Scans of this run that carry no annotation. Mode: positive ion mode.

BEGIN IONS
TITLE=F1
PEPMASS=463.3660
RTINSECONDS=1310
81.070 6
83.083 6
105.069 7
109.100 10
119.083 10
121.108 7
123.119 12
135.114 7
145.105 8
149.128 7
161.139 7
191.178 28
201.162 20
203.168 22
209.190 19
210.205 8
211.116 5
219.177 100
220.181 21
237.198 10
427.363 7
445.360 6
END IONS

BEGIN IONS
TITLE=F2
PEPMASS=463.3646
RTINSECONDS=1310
69.067 5
81.069 13
85.067 5
95.049 5
95.084 17
97.102 10
105.071 9
107.082 7
109.099 21
113.092 6
119.083 12
123.118 8
124.116 6
133.098 7
135.119 6
139.144 5
145.127 5
146.113 7
175.171 6
176.151 6
179.143 5
189.189 6
191.178 17
201.163 27
203.188 8
209.192 20
219.173 100
220.178 25
221.189 8
227.196 6
237.178 17
237.227 6
249.149 5
252.239 8
339.341 8
389.282 6
END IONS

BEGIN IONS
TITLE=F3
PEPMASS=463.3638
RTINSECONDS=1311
67.055 4
81.071 10
83.084 3
93.066 4
95.088 7
97.099 3
105.072 4
107.085 6
109.101 10
119.084 3
121.104 7
123.090 3
123.114 8
131.082 4
135.119 3
145.102 8
147.145 4
152.117 3
161.131 6
163.105 3
175.152 7
189.201 3
191.180 11
201.164 29
202.162 5
203.181 4
209.194 13
210.193 3
219.173 100
220.176 14
221.192 4
237.180 6
255.211 3
409.335 3
427.342 6
427.399 3
END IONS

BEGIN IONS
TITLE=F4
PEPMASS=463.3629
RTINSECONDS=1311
81.069 9
83.087 3
93.070 4
95.084 11
97.068 3
97.099 4
105.070 5
107.089 4
109.066 4
109.101 11
109.132 4
111.110 3
119.082 6
121.101 11
123.008 3
123.126 6
135.117 5
147.114 4
149.127 3
161.127 3
175.147 5
176.150 5
189.170 5
191.178 9
201.165 17
202.163 4
203.175 4
209.187 18
210.185 8
219.173 100
220.177 17
221.189 8
221.235 4
237.190 10
238.185 3
427.357 6
END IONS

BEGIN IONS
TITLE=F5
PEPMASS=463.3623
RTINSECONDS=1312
67.052 3
81.070 12
83.084 5
85.063 3
95.051 3
95.084 6
96.092 3
105.069 5
107.086 3
109.064 7
109.101 12
119.089 3
121.099 6
123.078 3
123.116 5
133.099 2
135.117 4
145.101 7
149.131 3
159.118 3
161.134 7
175.145 8
191.178 14
192.184 3
201.164 19
203.170 3
207.191 3
209.192 13
210.190 4
219.175 100
220.176 17
221.187 4
237.188 9
238.200 3
427.363 4
445.379 3
END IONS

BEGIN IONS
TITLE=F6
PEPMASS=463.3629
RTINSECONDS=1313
81.069 12
83.084 3
95.085 9
105.071 5
107.086 5
109.064 7
109.101 10
111.114 4
119.084 6
121.098 6
122.109 3
123.078 3
123.115 11
135.117 8
137.099 3
145.102 4
150.138 3
161.133 6
163.150 3
175.145 6
177.159 3
179.143 4
189.164 4
191.183 12
201.162 34
202.167 5
207.172 6
209.190 23
210.196 6
219.174 100
220.175 19
221.187 3
237.184 11
238.184 4
427.357 5
428.339 3
END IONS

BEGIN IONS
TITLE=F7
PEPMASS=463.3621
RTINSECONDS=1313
67.054 2
69.070 3
81.071 12
83.084 2
93.070 5
95.088 6
97.100 3
105.069 4
107.088 2
109.062 4
109.104 12
111.114 3
119.083 4
121.101 6
123.114 7
133.102 2
135.114 7
137.095 4
145.098 2
149.137 3
159.119 4
161.135 6
163.153 2
175.144 6
179.143 4
191.180 15
201.164 25
202.167 2
209.190 18
210.193 3
219.175 100
220.177 19
221.192 5
237.182 12
409.342 3
427.360 4
END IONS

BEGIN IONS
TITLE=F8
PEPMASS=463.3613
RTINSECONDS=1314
81.071 9
95.048 3
95.085 7
97.100 4
105.070 3
107.085 3
109.067 2
109.101 13
111.113 2
119.083 4
121.103 5
123.081 2
123.114 8
135.119 5
145.100 4
161.132 4
175.148 7
191.179 9
192.199 2
201.163 22
202.165 3
203.181 3
207.176 2
209.190 15
210.196 2
219.174 100
220.177 16
221.188 4
237.183 6
427.358 4
428.350 2
END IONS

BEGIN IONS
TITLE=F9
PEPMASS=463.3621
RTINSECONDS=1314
81.071 9
83.085 2
93.070 3
95.086 9
97.100 3
105.070 5
107.086 3
109.077 3
109.103 7
119.085 7
121.098 4
123.114 6
135.114 5
137.095 3
145.101 4
147.120 3
149.131 3
159.114 5
161.141 3
163.146 2
175.147 6
179.144 4
189.160 3
191.179 10
201.164 25
202.169 3
203.184 3
207.171 4
209.191 19
210.198 3
219.174 100
220.179 17
221.189 4
237.187 9
427.358 4
445.381 3
END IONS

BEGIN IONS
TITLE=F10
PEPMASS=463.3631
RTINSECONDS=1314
69.067 3
81.070 12
93.071 4
95.084 9
97.102 4
105.071 5
107.088 5
109.063 4
109.102 14
119.086 3
121.100 7
123.080 4
123.120 8
135.120 3
137.098 3
145.103 6
147.117 5
149.133 3
159.120 4
161.132 6
175.150 5
179.134 3
191.179 11
192.179 3
201.163 27
202.165 3
203.179 3
209.189 23
210.196 4
219.175 100
220.178 18
221.187 6
237.182 11
238.185 3
427.363 4
428.359 3
END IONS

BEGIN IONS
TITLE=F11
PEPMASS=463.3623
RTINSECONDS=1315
69.071 2
81.070 12
83.085 3
85.062 2
95.051 3
95.087 6
105.070 5
107.085 2
109.062 2
109.101 13
119.091 2
121.100 10
123.118 6
125.093 3
133.104 3
135.118 6
145.103 4
149.133 4
159.117 4
161.129 5
175.148 10
176.142 2
189.160 2
191.178 14
201.163 23
202.169 5
209.189 19
210.189 4
219.174 100
220.177 20
221.192 2
237.186 11
238.192 3
427.376 3
END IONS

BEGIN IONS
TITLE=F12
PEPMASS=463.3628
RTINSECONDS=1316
67.060 3
69.069 3
81.070 8
83.085 2
95.085 8
97.104 3
105.070 6
107.087 4
108.087 3
109.064 6
109.100 17
110.103 3
111.115 3
119.085 3
121.100 7
123.080 3
123.119 12
133.101 4
135.117 3
145.101 3
147.116 5
149.135 3
159.123 4
161.130 4
175.149 10
179.140 3
191.182 11
201.165 21
202.171 5
209.189 24
210.201 4
219.175 100
220.181 15
237.181 11
409.358 3
445.364 5
END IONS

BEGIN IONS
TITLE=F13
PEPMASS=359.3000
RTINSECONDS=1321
57.072 12
67.054 26
69.069 18
71.086 100
81.069 57
83.084 32
84.090 4
85.102 81
86.108 6
93.072 4
95.085 71
96.088 11
97.100 33
99.116 10
103.072 7
109.101 44
110.105 5
111.119 17
113.133 11
123.118 22
124.126 6
127.146 10
137.130 7
139.115 4
151.146 4
165.166 4
250.261 4
267.269 27
268.288 7
285.279 8
286.286 6
303.274 5
304.276 4
341.306 12
342.297 4
END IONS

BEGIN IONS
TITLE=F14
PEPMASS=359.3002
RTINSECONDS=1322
57.068 6
58.074 2
67.053 26
69.069 16
71.085 100
72.091 5
81.070 44
82.072 3
83.085 29
85.101 84
89.057 3
95.086 74
96.089 7
97.101 30
99.119 14
100.121 2
109.100 49
110.108 5
111.115 13
113.132 7
123.117 20
124.119 3
125.143 4
137.130 6
141.160 3
145.120 3
151.158 3
207.232 3
249.258 3
267.269 26
268.269 4
285.276 5
286.282 3
341.303 21
341.378 5
342.314 4
END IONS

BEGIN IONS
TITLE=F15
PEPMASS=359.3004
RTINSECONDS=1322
57.067 8
67.054 22
69.070 16
70.076 4
71.085 100
72.087 6
81.069 57
83.085 38
85.102 95
86.104 5
93.066 4
95.085 94
96.091 7
97.101 42
99.116 12
103.085 5
109.100 43
110.100 4
111.117 16
113.097 4
113.133 10
123.118 16
127.145 5
137.132 6
139.108 4
141.160 4
151.148 6
179.179 7
249.252 7
267.271 32
268.273 5
285.282 6
286.285 6
303.287 6
341.303 22
342.311 5
END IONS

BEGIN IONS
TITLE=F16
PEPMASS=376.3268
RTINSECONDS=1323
57.067 10
58.080 6
67.055 17
69.069 13
71.087 83
81.072 32
83.085 52
85.101 65
86.103 13
95.085 68
96.087 6
97.103 24
99.080 9
99.120 28
109.099 55
110.101 11
111.115 27
112.118 5
113.132 12
123.116 30
127.146 14
135.122 5
137.138 10
193.201 10
249.262 12
267.266 51
268.273 9
285.272 16
286.342 7
293.185 6
302.183 6
302.220 7
303.285 7
341.305 100
342.305 21
342.368 10
END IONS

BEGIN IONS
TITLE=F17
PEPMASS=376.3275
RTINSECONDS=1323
57.068 14
67.052 20
69.070 16
71.087 71
81.069 58
83.085 45
84.087 7
85.100 100
95.086 51
97.103 52
99.115 26
109.103 55
111.117 31
112.131 7
113.130 13
123.118 41
124.120 9
125.147 6
127.148 16
131.016 6
137.134 17
155.178 7
249.263 14
267.270 57
268.279 14
285.275 31
293.180 7
302.186 12
303.170 7
303.275 7
341.300 96
342.303 16
343.309 6
END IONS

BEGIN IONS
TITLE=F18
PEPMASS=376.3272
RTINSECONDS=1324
67.058 12
71.086 96
72.087 11
81.070 44
83.085 37
85.101 100
95.085 58
97.100 36
98.101 7
99.117 14
108.041 6
109.101 50
111.121 21
112.116 9
113.133 14
123.116 28
127.147 13
137.131 20
179.181 6
193.189 6
250.259 11
267.265 57
268.270 8
285.284 12
292.203 6
293.190 7
302.182 8
302.232 7
303.283 9
335.800 6
341.305 94
342.317 21
342.425 6
343.317 8
END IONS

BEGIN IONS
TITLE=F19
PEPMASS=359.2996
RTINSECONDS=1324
57.067 6
67.055 26
69.070 19
71.085 100
72.092 10
75.044 4
79.053 5
81.071 46
82.073 3
83.086 25
84.090 4
85.102 72
89.060 5
94.074 4
95.085 82
96.089 8
97.101 39
99.117 13
109.101 55
111.117 11
112.125 3
113.131 6
123.117 25
127.148 11
135.127 4
137.134 8
145.173 3
153.152 4
153.183 4
155.176 4
249.265 6
267.270 27
268.270 4
285.281 8
341.306 22
342.302 7
END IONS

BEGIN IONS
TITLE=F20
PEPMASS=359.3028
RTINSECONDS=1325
57.069 11
67.053 23
69.069 23
71.086 100
72.086 10
78.041 4
81.070 45
83.086 44
85.064 7
85.101 77
86.105 9
89.060 10
95.085 96
97.100 39
98.106 8
99.115 15
103.080 7
109.101 40
110.108 6
111.116 17
113.132 11
123.115 22
125.134 10
137.129 10
151.149 9
155.182 5
165.161 4
179.178 6
191.177 4
249.259 8
267.267 23
268.270 9
285.285 6
286.294 4
341.305 18
342.311 9
END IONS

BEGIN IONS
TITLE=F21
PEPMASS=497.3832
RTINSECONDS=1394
67.052 8
69.068 8
81.069 35
93.070 8
95.048 8
95.084 31
105.077 9
107.084 10
109.067 8
109.101 52
121.107 16
123.114 19
135.120 12
136.120 7
137.131 8
145.103 15
149.088 9
149.135 20
151.144 15
159.115 11
161.133 19
163.147 7
173.130 8
175.146 11
177.160 13
179.142 9
201.163 34
205.159 8
219.173 100
220.182 15
243.212 22
261.224 79
262.224 22
277.215 25
278.225 9
479.384 15
END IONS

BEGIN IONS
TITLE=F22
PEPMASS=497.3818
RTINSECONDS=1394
67.053 10
79.053 7
81.070 29
93.069 14
95.087 24
105.070 6
107.086 10
109.100 41
117.073 9
119.086 11
121.101 14
123.116 26
131.090 9
135.121 15
145.099 18
147.115 9
149.132 18
159.119 11
161.132 13
163.145 13
173.132 10
175.148 8
179.140 9
201.167 21
202.161 7
205.160 7
219.172 53
220.183 12
233.222 10
243.209 22
261.221 100
262.223 14
273.217 6
277.220 22
345.264 7
479.387 13
END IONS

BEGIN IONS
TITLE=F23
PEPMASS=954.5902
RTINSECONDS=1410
67.052 5
109.098 5
145.050 6
163.057 14
164.062 7
164.182 7
173.151 6
259.202 8
259.239 6
261.224 13
333.242 20
334.215 7
335.256 66
336.270 20
337.276 7
338.272 5
353.293 6
595.453 19
596.464 5
613.483 100
613.603 20
613.703 6
614.485 47
615.482 12
954.598 10
END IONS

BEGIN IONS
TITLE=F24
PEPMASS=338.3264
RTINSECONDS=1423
67.054 10
69.070 80
71.086 44
79.051 9
81.069 46
83.053 8
83.085 81
85.099 28
86.058 26
86.097 8
93.069 16
95.085 60
97.065 28
97.100 100
100.078 28
107.085 31
109.101 22
111.081 32
111.116 38
114.091 31
121.103 23
123.116 14
125.096 12
125.128 14
128.104 28
135.115 32
139.109 16
142.124 20
149.129 28
156.135 10
163.143 22
177.167 10
181.155 8
184.161 9
233.232 11
303.306 10
END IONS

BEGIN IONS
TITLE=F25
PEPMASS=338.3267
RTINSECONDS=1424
67.054 16
69.070 62
71.085 43
79.053 8
81.069 39
83.085 100
84.085 10
85.101 22
86.095 15
93.071 17
95.085 31
97.065 22
97.101 81
98.102 14
100.075 36
107.086 13
109.101 30
111.080 23
111.118 41
114.093 29
121.099 31
125.094 21
125.164 7
128.108 16
135.116 31
139.112 22
142.122 16
149.134 10
153.128 8
153.152 11
156.138 9
163.148 9
167.145 8
177.163 13
184.170 9
304.303 11
END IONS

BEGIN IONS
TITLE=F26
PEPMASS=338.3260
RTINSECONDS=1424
67.054 27
69.070 77
71.085 49
72.085 9
79.053 9
81.069 45
83.086 100
84.088 11
85.101 26
86.059 38
93.068 24
95.086 49
97.067 27
97.102 80
98.103 10
100.077 34
107.086 13
109.101 40
111.079 28
111.115 47
114.089 25
121.101 43
122.102 8
123.114 19
125.097 14
125.140 9
128.105 31
135.118 16
139.110 10
139.149 9
142.123 23
149.131 22
153.124 10
163.145 12
191.200 8
282.314 11
END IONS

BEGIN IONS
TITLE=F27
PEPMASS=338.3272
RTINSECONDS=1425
67.053 17
69.069 100
71.084 57
72.080 21
81.069 56
83.085 90
85.101 27
86.059 21
93.070 27
95.086 41
97.065 26
97.100 96
98.102 8
100.077 40
107.085 25
109.102 27
111.083 14
111.116 32
114.091 50
121.101 36
123.116 12
125.097 22
125.132 15
126.130 8
128.107 22
135.117 25
139.107 14
142.122 14
149.133 17
153.125 16
163.142 9
170.154 7
177.165 12
191.188 8
212.206 8
321.314 13
END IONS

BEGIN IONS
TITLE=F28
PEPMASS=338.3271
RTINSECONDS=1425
69.070 82
71.085 50
79.052 12
81.068 37
83.085 100
85.100 32
86.059 34
93.073 18
95.086 49
97.064 32
97.102 87
98.103 11
100.075 40
107.085 16
109.099 30
111.081 21
111.116 45
114.092 43
121.105 20
123.117 12
125.095 21
125.132 14
128.109 21
135.116 24
139.109 23
142.124 13
149.133 25
149.159 15
153.126 15
156.139 9
163.149 15
167.141 7
170.148 7
184.173 12
191.176 9
321.311 11
END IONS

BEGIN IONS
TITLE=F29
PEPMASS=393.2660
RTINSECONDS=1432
292.201 2
359.265 3
376.259 100
377.261 20
377.310 11
377.374 3
378.255 5
378.338 2
END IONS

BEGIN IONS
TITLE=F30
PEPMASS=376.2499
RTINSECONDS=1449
137.094 40
219.108 47
274.187 43
292.202 100
293.200 53
302.176 78
END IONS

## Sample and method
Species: Eremophila warnesii
Acquired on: micrOTOF-Q II
Setting: eremean
Phylogenetic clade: h
Material: leaf extract
Dataset: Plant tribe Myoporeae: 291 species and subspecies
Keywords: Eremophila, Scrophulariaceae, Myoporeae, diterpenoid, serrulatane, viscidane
